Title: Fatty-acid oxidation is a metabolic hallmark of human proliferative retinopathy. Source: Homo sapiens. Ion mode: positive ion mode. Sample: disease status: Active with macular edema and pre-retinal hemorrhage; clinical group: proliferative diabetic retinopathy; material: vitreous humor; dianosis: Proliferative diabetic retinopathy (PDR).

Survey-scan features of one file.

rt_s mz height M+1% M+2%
341 98.013 6.9e4 - -
341 142.991 6.9e4 - -
341 263.184 6.0e4 - -
342 99.080 3.2e5 - -
342 549.416 1.4e5 53 -
342 214.084 2.0e5 - -
342 141.110 1.7e5 - -
343 332.331 8.5e5 26 4
343 414.431 7.5e4 - -
343 321.144 1.0e6 13 -
343 199.073 5.1e5 - -
343 344.219 4.1e5 16 -
343 310.188 8.5e4 - -
343 435.140 7.6e4 - -
343 377.139 7.0e4 - -
344 568.119 3.6e5 32 14
344 291.174 1.3e5 - -
344 535.400 1.2e5 - -
344 77.039 9.5e4 - -
344 297.185 8.9e4 - -
344 548.113 8.4e4 - -
344 507.086 7.8e4 - -
344 372.251 7.4e4 - -
344 257.113 6.0e4 - -
344 471.178 7.0e5 25 19
344 222.185 3.0e5 15 -
344 255.138 1.2e5 - -
344 609.146 1.2e5 - -
344 520.646 1.2e5 43 -
344 107.085 7.5e4 - -
344 171.080 6.3e4 - -
344 282.222 5.8e4 - -
344 105.036 5.8e4 - -
345 309.185 4.3e5 - -
345 375.196 2.0e5 - -
345 161.096 1.8e5 - -
345 518.231 1.6e5 25 -
345 500.133 1.6e5 66 -
345 110.522 1.4e5 - -
345 147.080 1.4e5 - -
345 187.075 1.0e5 - -
345 113.290 6.5e4 - -
345 279.174 6.0e4 - -
345 173.096 5.7e4 - -
345 417.146 4.5e5 26 -
345 237.127 4.2e5 21 -
345 325.180 1.8e5 26 -
345 270.315 1.8e5 - -
345 277.159 1.0e5 - -
345 118.292 9.9e4 - -
345 186.076 6.5e4 - -
345 235.112 5.8e4 - -
346 319.169 9.4e5 27 -
346 304.300 4.8e5 25 -
346 495.155 4.8e5 - -
346 327.195 2.4e5 23 -
346 301.159 1.5e5 - -
346 307.169 9.9e4 - -
346 227.143 7.4e4 - -
346 609.122 5.7e4 - -
346 470.194 3.8e5 - -
346 557.413 1.4e5 - -
346 147.080 1.3e5 - -
346 470.259 1.3e5 - -
346 295.169 9.1e4 - -
346 551.151 8.7e4 - -
346 386.399 8.2e4 - -
346 473.198 7.6e4 - -
346 535.902 6.5e4 - -
347 162.076 1.1e6 - -
347 186.132 5.4e5 - -
347 203.052 5.4e5 - -
347 126.091 5.4e5 8 -
347 144.065 4.2e5 - -
347 125.107 2.8e5 - -
347 214.085 2.0e5 - -
347 320.204 1.3e5 - -
347 127.039 1.3e5 - -
347 172.133 1.0e5 - -
347 604.096 9.7e4 - -
347 126.055 9.4e4 - -
347 137.096 8.3e4 - -
347 110.521 8.2e4 - -
347 110.060 7.4e4 - -
347 216.085 9.9e5 - -
347 143.118 1.4e5 - -
347 496.159 1.4e5 - -
347 258.108 1.1e5 - -
347 149.096 6.4e4 - -
348 112.050 5.2e5 - -
348 364.121 6.6e5 - -
348 184.985 4.2e5 - -
348 262.180 3.3e5 - -
348 180.087 2.7e5 - -
348 85.028 1.6e5 - -
348 97.028 5.8e4 - -
349 262.038 1.7e5 - -
349 286.310 1.1e5 - -
349 280.275 7.6e4 - -
350 324.236 6.7e4 - -
